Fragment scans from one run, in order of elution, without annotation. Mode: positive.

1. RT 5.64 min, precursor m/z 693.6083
|Peak m/z|Height|
|-----|-----|
|693.6130|999|
|676.6143|91|
|439.3142|76|
|524.9198|76|
|675.6017|73|
|440.3191|71|
|558.3976|59|
|107.9675|57|
|476.7589|57|
|655.0794|57|
|678.6030|51|
|292.0812|50|
|679.6044|48|
|366.7784|47|
|446.1519|47|
|254.8279|46|
|338.7048|46|
|221.0834|43|

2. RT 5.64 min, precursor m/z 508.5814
|Peak m/z|Height|
|-----|-----|
|508.5837|999|
|142.9966|140|
|177.1054|135|
|433.2474|126|
|193.0051|110|
|430.6817|110|
|293.8626|107|
|331.1590|107|
|281.2965|96|
|464.9719|93|
|491.5788|91|
|338.9145|88|
|239.0366|82|
|300.8183|82|
|244.8464|77|
|256.2664|74|
|448.3468|71|
|308.9083|69|

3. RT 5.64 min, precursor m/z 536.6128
|Peak m/z|Height|
|-----|-----|
|536.6138|999|
|282.2758|31|
|284.3315|29|
|363.1681|16|
|299.3055|15|
|330.1274|15|
|334.9150|14|
|411.7165|13|
|432.9350|13|
|132.9909|13|
|226.8266|13|
|285.3365|13|
|318.8461|13|
|491.8023|13|
|125.9773|12|
|479.3359|12|
|249.1819|11|
|457.6502|11|

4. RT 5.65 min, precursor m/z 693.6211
|Peak m/z|Height|
|-----|-----|
|676.6019|999|
|675.5997|930|
|524.9263|593|
|691.5928|544|
|551.4955|455|
|677.5792|445|
|549.4803|386|
|533.9478|366|
|192.9443|336|
|275.0119|326|
|211.0999|316|
|291.1661|316|
|602.2318|306|
|314.2915|287|
|682.4172|287|
|317.0190|267|
|441.7286|257|
|290.0859|247|

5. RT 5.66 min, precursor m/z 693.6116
|Peak m/z|Height|
|-----|-----|
|693.6177|999|
|675.6008|132|
|297.2875|82|
|349.3182|53|
|670.4437|49|
|526.8895|46|
|312.2971|45|
|395.2930|45|
|421.2178|45|
|593.0929|45|
|677.6039|45|
|184.8906|44|
|249.1109|44|
|433.7745|44|
|690.5156|42|
|219.2115|38|
|525.4026|38|
|441.3147|33|

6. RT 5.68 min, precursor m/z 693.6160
|Peak m/z|Height|
|-----|-----|
|693.6164|999|
|675.6042|196|
|676.5940|74|
|550.4929|53|
|555.5427|49|
|311.2917|48|
|691.4703|37|
|584.9653|36|
|193.0151|35|
|440.3148|35|
|676.1614|35|
|263.1585|34|
|442.3281|34|
|401.9939|33|
|575.7632|31|
|362.2349|29|
|649.1016|29|
|387.2066|28|

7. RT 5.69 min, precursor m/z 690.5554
|Peak m/z|Height|
|-----|-----|
|675.6171|999|
|525.4174|962|
|549.4788|925|
|676.6224|870|
|612.6487|796|
|677.5744|796|
|125.1335|759|
|455.7102|759|
|536.3227|684|
|326.1414|629|
|535.8108|611|
|162.9092|592|
|365.1237|592|
|519.2628|592|
|525.9037|574|
|264.9822|555|
|439.3149|537|
|575.1158|537|

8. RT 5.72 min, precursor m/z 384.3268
|Peak m/z|Height|
|-----|-----|
|384.3290|999|
|344.3402|210|
|338.3422|175|
|382.3339|128|
|368.7313|115|
|80.9477|112|
|259.8148|87|
|213.0790|82|
|128.0283|79|
|317.1224|74|
|328.8879|71|
|288.1284|65|
|136.0462|63|
|211.1243|63|
|258.8141|52|
|359.3342|49|

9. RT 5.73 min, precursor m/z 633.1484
|Peak m/z|Height|
|-----|-----|
|633.1508|999|
|371.1069|40|
|356.0758|36|
|355.0691|36|
|357.0812|31|
|372.1002|28|
|375.1041|18|
|351.0060|17|
|373.1224|17|
|328.9277|17|
|621.6329|17|
|538.3782|16|
|584.1866|16|
|107.9698|15|
|446.7408|15|
|373.0983|14|
|432.0737|14|
|581.7073|14|

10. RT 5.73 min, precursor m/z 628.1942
|Peak m/z|Height|
|-----|-----|
|371.1037|999|
|355.0698|674|
|223.0660|437|
|266.9988|354|
|299.0615|351|
|285.0181|288|
|356.0641|258|
|372.1047|220|
|341.0125|211|
|359.0306|187|
|373.1006|150|
|297.0838|133|
|447.1186|118|
|357.0759|114|
|281.0471|111|
|429.0965|111|
|225.0569|93|
|228.0368|81|

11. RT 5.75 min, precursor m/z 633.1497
|Peak m/z|Height|
|-----|-----|
|633.1506|999|
|373.1060|50|
|371.1025|32|
|223.0671|29|
|355.0691|24|
|372.0989|18|
|358.0665|18|
|283.0533|17|
|374.0991|17|
|356.0671|16|
|447.1149|16|
|357.0676|13|
|225.0684|13|
|225.0387|11|
|281.0467|11|
|429.0921|10|
|448.1247|10|
|430.0833|10|

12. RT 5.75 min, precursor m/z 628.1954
|Peak m/z|Height|
|-----|-----|
|371.1029|999|
|355.0696|684|
|223.0631|608|
|281.0484|358|
|356.0734|330|
|299.0625|324|
|372.1020|240|
|429.0920|231|
|373.1057|224|
|285.0135|222|
|224.0585|193|
|359.0279|190|
|225.0406|160|
|167.0537|156|
|267.0060|147|
|357.0621|143|
|445.1135|140|
|447.1200|135|

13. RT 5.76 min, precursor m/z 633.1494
|Peak m/z|Height|
|-----|-----|
|633.1487|999|
|357.0700|103|
|373.1016|71|
|374.1140|57|
|355.0768|27|
|447.0901|27|
|603.2485|27|
|342.7732|26|
|298.0857|25|
|573.3936|25|
|360.0597|24|
|371.8044|24|
|543.1340|24|
|305.3047|23|
|631.5240|23|
|223.0621|23|
|356.0838|23|
|247.1614|22|

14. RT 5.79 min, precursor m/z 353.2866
|Peak m/z|Height|
|-----|-----|
|331.3012|999|
|313.2889|399|
|95.0151|234|
|314.3058|189|
|97.1019|147|
|113.0773|138|
|295.2786|133|
|77.0042|119|
|353.2819|103|
|113.0256|100|
|332.3080|100|
|251.2812|80|
|310.2261|77|
|85.0479|75|
|147.0873|73|
|170.0162|68|
|129.0738|66|
|297.0815|61|

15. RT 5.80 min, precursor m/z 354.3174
|Peak m/z|Height|
|-----|-----|
|331.3039|999|
|332.3063|413|
|313.2890|404|
|354.3178|321|
|349.3150|147|
|77.0064|124|
|75.0251|119|
|117.0739|119|
|147.0814|114|
|99.0632|93|
|145.0997|86|
|131.0902|82|
|113.0761|76|
|129.0754|76|
|296.2832|62|
|339.2328|62|
|128.0980|61|
|333.3013|61|

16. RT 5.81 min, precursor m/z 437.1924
|Peak m/z|Height|
|-----|-----|
|437.1918|999|
|80.9474|91|
|277.1394|88|
|200.1897|86|
|195.9992|81|
|204.9760|65|
|249.1204|65|
|196.9925|63|
|405.2656|60|
|435.2320|58|
|208.8853|55|
|249.0723|55|
|393.2654|55|
|398.9833|53|
|236.1453|50|
|315.0452|50|
|224.7445|48|
|370.3654|48|

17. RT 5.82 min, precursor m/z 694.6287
|Peak m/z|Height|
|-----|-----|
|694.6190|999|
|675.6009|92|
|362.9343|70|
|439.3140|70|
|331.2748|65|
|338.8961|64|
|550.4975|62|
|339.2281|56|
|424.3248|56|
|513.3650|56|
|507.2607|54|
|676.5768|54|
|373.0786|52|
|517.4758|52|
|190.9056|51|
|432.1032|49|
|547.9213|49|
|692.4448|47|

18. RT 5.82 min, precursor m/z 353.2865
|Peak m/z|Height|
|-----|-----|
|331.3038|999|
|313.2895|307|
|131.0887|158|
|332.3019|115|
|127.0891|109|
|141.1118|90|
|143.0901|85|
|75.0266|74|
|349.3099|72|
|351.1848|67|
|115.0550|65|
|314.2921|64|
|331.1752|52|
|111.1197|50|
|167.1231|50|
|79.0236|49|
|111.0618|49|
|187.1553|49|

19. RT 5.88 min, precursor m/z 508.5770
|Peak m/z|Height|
|-----|-----|
|508.5813|999|
|349.8875|183|
|80.9451|111|
|123.0412|107|
|341.0878|98|
|175.9574|96|
|300.7939|94|
|197.0361|84|
|286.0880|82|
|184.8722|66|
|339.2487|62|
|127.1451|60|
|381.2971|57|
|506.3751|55|
|243.8427|53|
|460.6989|53|
|342.7781|51|
|223.1239|49|

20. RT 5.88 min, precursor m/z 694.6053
|Peak m/z|Height|
|-----|-----|
|675.6046|999|
|439.3158|494|
|678.6063|302|
|372.8225|263|
|140.0927|219|
|371.8406|214|
|442.6572|209|
|307.8011|198|
|551.5084|198|
|370.7957|192|
|677.5883|192|
|312.2977|187|
|516.8175|187|
|651.7740|181|
|256.8223|176|
|269.9253|176|
|565.4602|170|
|339.1694|165|

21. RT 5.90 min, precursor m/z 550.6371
|Peak m/z|Height|
|-----|-----|
|298.3458|999|
|479.1948|560|
|434.1750|439|
|140.9033|417|
|136.0500|395|
|469.0339|395|
|160.0987|373|
|175.0315|373|
|320.2656|373|
|529.7888|373|
|289.9207|340|
|379.1688|329|
|198.8600|307|
|307.0134|296|
|416.7682|296|
|548.2030|296|
|296.2554|285|
|486.9852|285|

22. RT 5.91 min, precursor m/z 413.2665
|Peak m/z|Height|
|-----|-----|
|413.2719|999|
|184.8868|118|
|301.1374|113|
|183.0937|68|
|367.2968|67|
|321.2155|65|
|189.0126|61|
|411.2980|61|
|145.0140|59|
|397.0764|59|
|80.9502|46|
|374.7295|46|
|196.8608|39|
|278.8052|39|
|241.1169|37|
|398.4561|35|

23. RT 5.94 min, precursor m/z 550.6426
|Peak m/z|Height|
|-----|-----|
|298.3546|999|
|329.1681|480|
|548.3585|415|
|534.9489|387|
|299.3568|367|
|172.9633|349|
|206.8931|349|
|304.0847|349|
|259.8248|330|
|300.3169|321|
|480.9778|321|
|433.8015|311|
|548.0443|302|
|140.0678|292|
|281.1372|292|
|314.3365|292|
|138.9029|273|
|167.1482|273|

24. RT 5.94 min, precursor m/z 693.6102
|Peak m/z|Height|
|-----|-----|
|693.6169|999|
|677.5970|113|
|675.6082|110|
|676.5769|68|
|382.3170|56|
|402.7941|56|
|439.3073|52|
|167.0282|49|
|678.5998|48|
|299.9541|43|
|607.9129|42|
|400.7243|41|
|351.9190|38|
|471.7446|38|
|199.1601|37|
|279.0863|37|
|336.2213|37|
|204.0555|36|

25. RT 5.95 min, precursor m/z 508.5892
|Peak m/z|Height|
|-----|-----|
|256.2976|999|
|349.8163|959|
|210.1523|919|
|451.0179|759|
|283.8339|719|
|82.9439|699|
|80.9469|659|
|146.9563|659|
|361.3939|659|
|340.7993|579|
|206.8846|559|
|437.2072|559|
|446.9105|559|
|379.1632|539|
|383.3311|539|
|360.3299|479|
|370.8922|479|
|495.7691|479|

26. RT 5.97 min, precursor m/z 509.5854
|Peak m/z|Height|
|-----|-----|
|509.5781|999|
|256.2630|503|
|182.9892|376|
|293.9504|305|
|442.9262|276|
|292.8902|269|
|327.8775|262|
|216.8354|255|
|476.2674|234|
|226.9500|220|
|283.8107|220|
|242.8240|213|
|245.8548|213|
|274.2710|213|
|291.0146|213|
|413.8036|213|
|140.9033|205|
|283.8403|198|

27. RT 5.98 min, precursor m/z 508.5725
|Peak m/z|Height|
|-----|-----|
|356.1619|999|
|506.4557|904|
|113.0610|808|
|303.1927|808|
|337.1591|713|
|413.4131|713|
|416.6964|713|
|95.9821|666|
|506.4131|666|
|183.0311|642|
|489.4322|642|
|225.2196|619|
|242.8438|619|
|271.2715|547|
|345.0084|547|
|193.0805|523|
|303.8434|500|
|463.6983|500|

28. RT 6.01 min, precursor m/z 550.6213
|Peak m/z|Height|
|-----|-----|
|550.6268|999|
|298.3460|42|
|296.3284|33|
|299.3490|27|
|405.8391|20|
|312.7610|17|
|492.9608|17|
|377.7559|16|
|339.2219|16|
|482.4409|16|
|352.7879|15|
|230.0391|14|
|323.2558|14|
|283.8430|14|
|378.7680|13|
|345.7827|12|
|513.1811|12|
|529.5023|12|

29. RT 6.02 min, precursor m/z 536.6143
|Peak m/z|Height|
|-----|-----|
|536.6125|999|
|282.2807|316|
|299.3056|189|
|281.2943|80|
|300.3116|51|
|283.2866|41|
|311.2952|32|
|489.8026|29|
|80.9471|24|
|453.7783|20|
|172.0054|16|
|407.2425|15|
|303.9214|13|
|363.7699|13|
|430.0529|13|
|255.1735|13|
|223.0446|13|
|306.8211|13|

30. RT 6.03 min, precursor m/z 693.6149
|Peak m/z|Height|
|-----|-----|
|693.6131|999|
|675.6011|146|
|676.6236|110|
|439.3098|71|
|677.6036|53|
|184.9814|51|
|551.5124|46|
|521.9037|38|
|528.8452|38|
|316.8430|37|
|358.7601|37|
|577.3081|35|
|324.8037|34|
|420.8112|34|
|337.9948|32|
|360.7407|32|
|460.2689|32|
|470.0908|32|

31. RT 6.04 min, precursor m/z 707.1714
|Peak m/z|Height|
|-----|-----|
|707.1686|999|
|644.0098|113|
|691.5916|69|
|360.0332|68|
|672.4103|63|
|249.1216|61|
|314.8682|61|
|258.9280|56|
|371.1130|56|
|279.1232|54|
|370.7188|54|
|339.0309|52|
|435.1727|52|
|704.5924|52|
|282.0616|51|
|225.0654|49|
|345.7982|49|
|375.7606|49|

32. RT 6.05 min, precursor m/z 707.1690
|Peak m/z|Height|
|-----|-----|
|707.1687|999|
|299.0812|20|
|373.1041|18|
|356.0754|17|
|644.0121|15|
|359.0626|12|
|372.1072|11|
|539.6350|10|
|337.0953|9|
|362.9871|9|
|449.1125|9|
|214.8759|9|
|287.0098|9|
|301.0592|9|
|568.2817|9|
|655.2155|9|
|704.2223|8|
|231.0544|8|

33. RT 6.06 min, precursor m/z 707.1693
|Peak m/z|Height|
|-----|-----|
|707.1682|999|
|357.0690|32|
|371.1049|22|
|356.0799|19|
|431.0836|17|
|448.1194|13|
|355.0684|12|
|374.1037|12|
|644.0056|11|
|223.0642|11|
|300.0639|11|
|375.0921|9|
|382.7757|9|
|445.1276|8|
|225.0676|8|
|299.0542|8|
|446.1370|8|
|520.1506|8|

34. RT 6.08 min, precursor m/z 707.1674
|Peak m/z|Height|
|-----|-----|
|707.1675|999|
|360.0276|42|
|372.1063|42|
|299.0593|41|
|644.0118|40|
|269.9869|37|
|231.0583|31|
|341.0269|30|
|575.8591|29|
|431.0888|25|
|373.0713|23|
|216.9228|23|
|357.0638|23|
|323.0749|20|
|342.8911|20|
|637.3394|20|
|626.4600|19|
|703.3770|19|

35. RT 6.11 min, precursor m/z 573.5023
|Peak m/z|Height|
|-----|-----|
|573.4988|999|
|272.8432|112|
|490.7761|105|
|211.0554|95|
|448.9868|95|
|239.1648|85|
|276.0523|85|
|242.8400|82|
|365.1011|80|
|82.9460|77|
|284.2725|77|
|346.7932|72|
|476.6725|67|
|330.9033|62|
|340.0405|60|
|570.4808|52|
|511.7711|50|
|302.8177|47|

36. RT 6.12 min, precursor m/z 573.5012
|Peak m/z|Height|
|-----|-----|
|573.4936|999|
|258.8175|172|
|80.9475|146|
|422.8304|120|
|312.8898|111|
|330.2565|106|
|423.0411|97|
|255.8809|80|
|256.8105|80|
|352.9626|78|
|369.8191|76|
|372.8355|76|
|243.0486|71|
|571.5929|68|
|373.2343|66|
|400.7360|66|
|472.0258|66|
|571.3481|66|

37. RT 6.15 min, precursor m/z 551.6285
|Peak m/z|Height|
|-----|-----|
|551.6311|999|
|298.3450|121|
|282.2737|79|
|299.3519|76|
|370.0105|50|
|387.1714|47|
|390.8350|46|
|296.2560|45|
|80.9465|43|
|535.5499|43|
|492.4405|42|
|479.1371|39|
|549.5193|39|
|208.8929|38|
|511.3770|38|
|242.8431|36|
|99.9264|34|
|184.9804|33|

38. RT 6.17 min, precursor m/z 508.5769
|Peak m/z|Height|
|-----|-----|
|508.5804|999|
|506.3234|116|
|301.8744|104|
|374.9664|102|
|447.1242|99|
|82.9435|93|
|80.9454|87|
|506.5423|87|
|327.3442|85|
|370.7903|85|
|506.5805|82|
|196.8669|79|
|505.3404|76|
|317.8159|73|
|340.7662|73|
|285.8296|71|
|226.9108|68|
|282.2816|65|

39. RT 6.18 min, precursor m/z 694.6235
|Peak m/z|Height|
|-----|-----|
|694.6260|999|
|675.6042|361|
|676.6053|336|
|310.2934|206|
|241.1323|172|
|376.0272|160|
|396.8579|160|
|444.3170|155|
|410.8582|151|
|447.1064|143|
|454.1210|143|
|530.8300|143|
|275.1603|139|
|460.9225|139|
|371.8488|134|
|648.0953|134|
|403.1971|130|
|686.2039|130|

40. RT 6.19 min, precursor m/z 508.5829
|Peak m/z|Height|
|-----|-----|
|508.5804|999|
|194.1946|132|
|254.8177|122|
|367.7125|116|
|391.8688|116|
|265.8419|113|
|190.8997|110|
|472.8546|104|
|313.7583|101|
|284.3258|91|
|335.1578|91|
|460.3073|91|
|148.9801|82|
|506.3351|79|
|298.0824|75|
|138.9012|72|
|307.8008|72|
|469.3380|72|

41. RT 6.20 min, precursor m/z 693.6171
|Peak m/z|Height|
|-----|-----|
|693.6095|999|
|439.3137|124|
|676.6172|93|
|675.5896|83|
|607.0175|66|
|690.4894|60|
|336.8261|57|
|125.0586|54|
|198.8617|49|
|394.9606|47|
|491.8776|47|
|690.5516|46|
|691.6617|46|
|207.1339|45|
|592.4488|43|
|181.0838|42|
|498.1196|42|
|216.9283|41|

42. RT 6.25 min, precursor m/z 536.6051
|Peak m/z|Height|
|-----|-----|
|282.2808|999|
|299.3053|586|
|281.2960|446|
|283.2838|236|
|284.3313|182|
|489.8033|137|
|206.8960|132|
|490.4926|129|
|311.2961|118|
|500.3385|112|
|371.8127|107|
|254.8225|104|
|196.8660|98|
|198.0244|98|
|285.3368|98|
|507.8445|98|
|381.9207|95|
|447.7905|95|

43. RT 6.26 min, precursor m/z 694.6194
|Peak m/z|Height|
|-----|-----|
|694.6190|999|
|675.6119|425|
|676.6180|351|
|440.3121|182|
|213.0582|135|
|562.4666|132|
|358.8120|128|
|495.9744|125|
|536.5018|125|
|229.0027|115|
|541.0688|115|
|401.9510|111|
|309.7949|108|
|452.9469|108|
|313.1324|105|
|677.5809|105|
|516.9705|101|
|634.0447|98|

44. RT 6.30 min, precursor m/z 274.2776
|Peak m/z|Height|
|-----|-----|
|274.2744|999|
|80.9459|174|
|148.0899|107|
|240.8565|78|
|230.9810|75|
|159.0650|65|

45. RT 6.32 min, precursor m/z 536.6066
|Peak m/z|Height|
|-----|-----|
|536.6118|999|
|282.2795|167|
|299.3020|60|
|281.3018|35|
|254.8288|26|
|198.8594|25|
|533.6138|23|
|283.2780|22|
|379.1732|20|
|527.8475|19|
|206.8927|18|
|208.9027|18|
|315.1853|18|
|405.1218|18|
|366.1633|17|
|473.8059|17|
|257.2607|16|
|417.9587|16|

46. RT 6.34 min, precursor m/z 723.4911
|Peak m/z|Height|
|-----|-----|
|685.4370|999|
|686.4399|425|
|663.4621|276|
|607.3843|219|
|551.3248|187|
|664.4624|155|
|552.3275|68|
|687.4172|67|
|608.3936|66|
|439.2077|63|
|495.2581|55|
|664.3961|50|
|688.4543|50|
|324.8555|47|
|496.2773|41|
|397.9056|40|
|703.4460|36|
|685.3672|35|

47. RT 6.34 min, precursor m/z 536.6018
|Peak m/z|Height|
|-----|-----|
|282.2790|999|
|299.3080|967|
|283.2834|253|
|190.8959|193|
|179.0668|181|
|281.3007|173|
|198.8635|169|
|533.4595|165|
|255.2662|161|
|347.0022|161|
|254.2525|152|
|361.2387|152|
|313.9102|148|
|291.8169|140|
|384.7022|136|
|256.2885|132|
|281.2591|132|
|311.1427|132|

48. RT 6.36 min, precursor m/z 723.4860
|Peak m/z|Height|
|-----|-----|
|685.4366|999|
|686.4401|252|
|663.4519|215|
|607.3895|193|
|551.3325|124|
|664.4636|101|
|495.2680|86|
|552.3266|68|
|439.2095|63|
|687.4418|62|
|665.4650|48|
|608.3942|44|
|383.1415|43|
|665.4151|28|
|202.8614|22|
|327.0797|22|
|575.9158|21|

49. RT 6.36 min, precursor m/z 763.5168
|Peak m/z|Height|
|-----|-----|
|101.0703|999|
|102.0765|191|
|472.2696|153|
|137.1055|136|
|406.0108|126|
|716.0755|123|
|316.0175|116|
|507.3227|116|
|211.1317|112|
|569.1288|112|
|285.7899|109|
|304.8209|109|
|468.9865|109|
|397.7761|106|
|608.3003|106|
|355.1135|102|
|361.1049|102|
|565.3334|102|

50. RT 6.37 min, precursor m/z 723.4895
|Peak m/z|Height|
|-----|-----|
|685.4375|999|
|663.4570|386|
|686.4375|356|
|551.3263|208|
|664.4676|190|
|608.3980|127|
|607.3940|115|
|495.2661|99|
|665.4523|82|
|383.1361|37|
|609.4005|36|
|687.4589|35|
|552.3219|34|
|703.4377|26|
|663.3872|23|
|543.8403|22|
|496.2706|21|

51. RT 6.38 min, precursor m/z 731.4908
|Peak m/z|Height|
|-----|-----|
|687.4431|999|
|686.4449|551|
|688.4386|342|
|307.8585|159|
|124.0898|149|
|214.0391|149|
|393.1930|139|
|414.8123|136|
|460.2207|136|
|208.8972|116|
|278.1878|116|
|669.1860|113|
|729.5192|113|
|83.0562|110|
|468.2433|110|
|377.9061|106|
|242.1633|103|
|685.4336|100|

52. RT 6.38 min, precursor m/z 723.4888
|Peak m/z|Height|
|-----|-----|
|685.4357|999|
|663.4539|320|
|686.4371|279|
|664.4584|190|
|495.2678|150|
|607.3897|147|
|551.3250|130|
|439.2021|117|
|552.3323|115|
|608.3961|95|
|383.1437|53|
|687.4502|46|
|496.2706|37|
|609.4078|34|
|685.3675|31|
|440.1985|22|
|665.4612|22|

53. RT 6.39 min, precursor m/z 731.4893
|Peak m/z|Height|
|-----|-----|
|687.4388|999|
|686.4338|359|
|688.4451|147|
|731.4789|108|
|688.4070|106|
|729.4114|102|
|474.8570|99|
|709.9550|99|
|687.3578|93|
|705.4545|89|
|301.9776|87|
|727.9768|84|
|197.0856|82|
|684.9033|78|
|84.9089|74|
|583.3713|71|
|124.0863|69|
|284.0101|69|

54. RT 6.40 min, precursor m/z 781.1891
|Peak m/z|Height|
|-----|-----|
|781.1888|999|
|299.0653|117|
|223.0626|108|
|355.0642|99|
|225.0694|95|
|357.0634|89|
|447.1183|83|
|430.0928|76|
|300.0663|68|
|446.1262|67|
|123.0891|65|
|572.8071|58|
|326.8272|56|
|282.0492|53|
|268.9956|51|
|612.3197|50|
|375.0960|47|
|224.0630|46|

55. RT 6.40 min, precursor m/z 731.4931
|Peak m/z|Height|
|-----|-----|
|687.4427|999|
|686.4418|348|
|688.4566|125|
|408.7789|81|
|685.4327|80|
|690.4615|71|
|547.3177|62|
|693.0238|62|
|383.1464|60|
|559.5309|58|
|605.2536|58|
|284.9149|56|
|687.5347|56|
|704.4406|56|
|389.1903|54|
|445.1806|54|
|478.1848|54|
|727.4690|54|

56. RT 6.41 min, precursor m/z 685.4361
|Peak m/z|Height|
|-----|-----|
|685.4364|999|
|446.2545|6|

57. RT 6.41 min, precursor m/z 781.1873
|Peak m/z|Height|
|-----|-----|
|781.1852|999|
|372.1011|88|
|357.0656|67|
|371.1095|64|
|356.0689|55|
|223.0652|52|
|355.0705|47|
|358.0689|46|
|373.1035|30|
|300.0639|25|
|167.0561|21|
|374.0983|21|
|299.0658|20|
|429.0890|20|
|297.0861|20|
|359.0237|20|
|268.0004|18|
|225.0457|18|

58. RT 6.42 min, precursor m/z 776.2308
|Peak m/z|Height|
|-----|-----|
|355.0698|999|
|371.1067|537|
|372.0992|488|
|445.1187|468|
|299.0620|411|
|429.0866|389|
|285.0093|285|
|503.1051|272|
|356.0695|232|
|357.0648|216|
|446.1259|213|
|430.0916|211|
|281.0538|194|
|223.0653|192|
|359.0315|189|
|776.2311|179|
|373.1027|173|
|504.1125|161|

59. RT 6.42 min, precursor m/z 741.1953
|Peak m/z|Height|
|-----|-----|
|299.0624|999|
|359.0276|416|
|429.0911|400|
|503.1073|309|
|300.0639|293|
|301.0622|229|
|504.1072|228|
|355.0691|220|
|685.4425|194|
|281.0509|192|
|431.0891|146|
|239.0965|144|
|341.0143|128|
|360.0319|116|
|326.9653|114|
|686.4464|112|
|356.0737|108|
|416.0383|105|

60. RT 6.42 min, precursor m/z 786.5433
|Peak m/z|Height|
|-----|-----|
|783.1891|999|
|784.1861|579|
|124.0909|94|
|782.1928|84|
|607.3987|44|
|123.0929|32|
|664.4648|27|
|608.3866|26|
|545.1821|24|
|341.1680|23|
|786.5402|21|

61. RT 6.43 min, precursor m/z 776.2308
|Peak m/z|Height|
|-----|-----|
|371.1011|999|
|355.0709|691|
|299.0602|477|
|281.0536|381|
|297.0869|310|
|503.1087|306|
|372.1000|278|
|445.1193|275|
|207.0322|267|
|359.0287|251|
|285.0156|243|
|447.1155|241|
|223.0650|240|
|341.0135|229|
|429.0828|227|
|356.0746|219|
|373.0972|182|
|149.0424|157|

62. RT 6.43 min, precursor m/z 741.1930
|Peak m/z|Height|
|-----|-----|
|299.0621|999|
|503.1123|307|
|429.0878|273|
|685.4279|255|
|504.1151|160|
|281.0538|158|
|686.4552|154|
|167.0570|149|
|286.0114|149|
|300.0735|142|
|417.0402|138|
|239.0948|127|
|505.1154|120|
|356.0750|118|
|324.9965|115|
|283.0521|111|
|355.0693|111|
|687.4492|111|

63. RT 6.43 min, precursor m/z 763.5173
|Peak m/z|Height|
|-----|-----|
|101.0723|999|
|659.4642|141|
|364.1561|118|
|495.2559|115|
|470.3937|112|
|534.9834|112|
|98.0713|106|
|761.5099|106|
|322.8002|103|
|102.0709|98|
|315.1572|98|
|761.6768|98|
|357.0712|95|
|534.1398|95|
|361.8550|89|
|101.0519|86|
|180.9764|86|
|254.0201|86|

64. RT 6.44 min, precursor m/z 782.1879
|Peak m/z|Height|
|-----|-----|
|782.1909|999|
|124.0867|169|
|147.0625|76|
|561.4248|59|
|663.4477|56|
|447.1172|53|
|431.0827|52|
|371.1651|51|
|80.9471|48|
|453.7527|43|
|558.1354|43|
|301.0546|41|
|122.0948|40|
|281.0584|40|
|283.0407|40|
|779.6192|40|
|118.0839|39|
|223.0655|37|

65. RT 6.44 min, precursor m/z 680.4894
|Peak m/z|Height|
|-----|-----|
|663.4536|999|
|551.3295|421|
|496.2682|365|
|607.3870|254|
|495.2603|190|
|343.7741|185|
|439.2042|180|
|170.9621|176|
|196.8586|176|
|556.9990|176|
|570.9164|176|
|196.1019|171|
|328.1030|166|
|608.3912|166|
|614.8536|157|
|327.0803|153|
|198.8580|148|
|251.0317|143|

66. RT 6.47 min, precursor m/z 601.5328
|Peak m/z|Height|
|-----|-----|
|601.5353|999|
|258.8155|106|
|394.9775|101|
|90.9778|86|
|204.9838|86|
|233.0029|86|
|249.0725|86|
|316.0170|86|
|537.7002|82|
|164.9104|79|
|318.7716|79|
|337.1391|79|
|592.3889|74|
|109.9211|72|
|424.6797|72|
|309.0107|70|
|388.7932|70|
|187.9805|67|

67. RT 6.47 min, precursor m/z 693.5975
|Peak m/z|Height|
|-----|-----|
|676.6099|999|
|675.5952|844|
|673.2618|622|
|190.9017|588|
|678.5951|522|
|355.2455|455|
|224.8890|444|
|265.1607|444|
|363.9750|444|
|359.0118|422|
|487.0229|422|
|138.9064|411|
|237.1080|377|
|564.3364|344|
|391.9698|333|
|502.7797|333|
|523.0007|333|
|315.1757|322|

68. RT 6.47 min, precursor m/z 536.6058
|Peak m/z|Height|
|-----|-----|
|282.2781|999|
|471.7913|497|
|534.5918|393|
|281.2971|358|
|256.8183|271|
|284.3325|271|
|299.3099|242|
|283.2892|225|
|203.0323|219|
|138.9067|208|
|282.3167|208|
|194.8485|202|
|136.0622|196|
|158.9615|191|
|300.0893|191|
|495.2737|173|
|336.7966|167|
|451.8087|167|

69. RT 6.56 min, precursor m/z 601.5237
|Peak m/z|Height|
|-----|-----|
|601.5308|999|
|197.0013|121|
|446.3459|119|
|561.3409|88|
|599.5380|88|
|138.9065|86|
|535.6030|84|
|438.0431|79|
|80.9462|72|
|381.9812|70|
|541.3356|70|
|311.9366|68|
|216.9353|65|
|564.1658|65|
|399.0106|63|
|580.7217|63|
|217.0652|61|
|555.9532|61|

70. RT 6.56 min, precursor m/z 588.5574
|Peak m/z|Height|
|-----|-----|
|588.5509|999|
|418.9868|370|
|190.9001|341|
|469.3191|260|
|117.0887|237|
|548.9661|231|
|531.4191|220|
|354.0764|208|
|527.8113|208|
|263.0486|202|
|140.0690|191|
|286.8086|191|
|333.8093|191|
|389.7603|191|
|586.8193|185|
|200.8706|179|
|264.8481|162|
|471.0267|162|

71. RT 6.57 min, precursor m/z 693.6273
|Peak m/z|Height|
|-----|-----|
|693.6179|999|
|676.5963|102|
|611.5823|68|
|675.6077|63|
|196.9742|54|
|439.3325|54|
|214.9108|53|
|257.8864|53|
|675.5792|51|
|190.9034|48|
|352.8282|48|
|394.9498|48|
|482.9589|48|
|242.9525|46|
|402.7460|44|
|677.5821|44|
|629.8167|41|
|423.3253|40|

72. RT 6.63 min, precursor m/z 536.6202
|Peak m/z|Height|
|-----|-----|
|536.6127|999|
|299.3065|110|
|282.2742|100|
|281.2977|56|
|283.2863|44|
|426.7961|37|
|471.7735|37|
|213.9837|30|
|255.1428|27|
|381.7926|26|
|360.7691|22|
|293.2759|21|
|475.7408|21|
|343.2180|21|
|219.0316|20|
|320.7708|20|
|363.7950|20|
|389.1964|20|

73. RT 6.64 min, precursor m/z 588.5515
|Peak m/z|Height|
|-----|-----|
|588.5565|999|
|138.9058|275|
|267.1947|205|
|167.9247|192|
|206.8848|175|
|585.4324|175|
|248.8516|170|
|429.7958|161|
|544.1832|161|
|197.9300|157|
|223.8985|153|
|327.3299|153|
|585.5436|153|
|209.0335|144|
|285.1393|144|
|586.5029|144|
|254.8176|140|
|313.9416|131|

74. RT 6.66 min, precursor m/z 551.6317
|Peak m/z|Height|
|-----|-----|
|551.6339|999|
|298.3451|77|
|186.9977|32|
|80.9505|31|
|289.1516|31|
|311.2960|31|
|363.7671|30|
|292.9636|29|
|442.8120|29|
|213.9732|28|
|214.8412|28|
|363.7964|28|
|200.9730|27|
|211.9586|26|
|351.0365|26|
|420.8499|26|
|438.1935|26|
|477.3961|26|

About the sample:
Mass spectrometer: maXis
Sample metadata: run type: blank
Project: DrugMetabolism
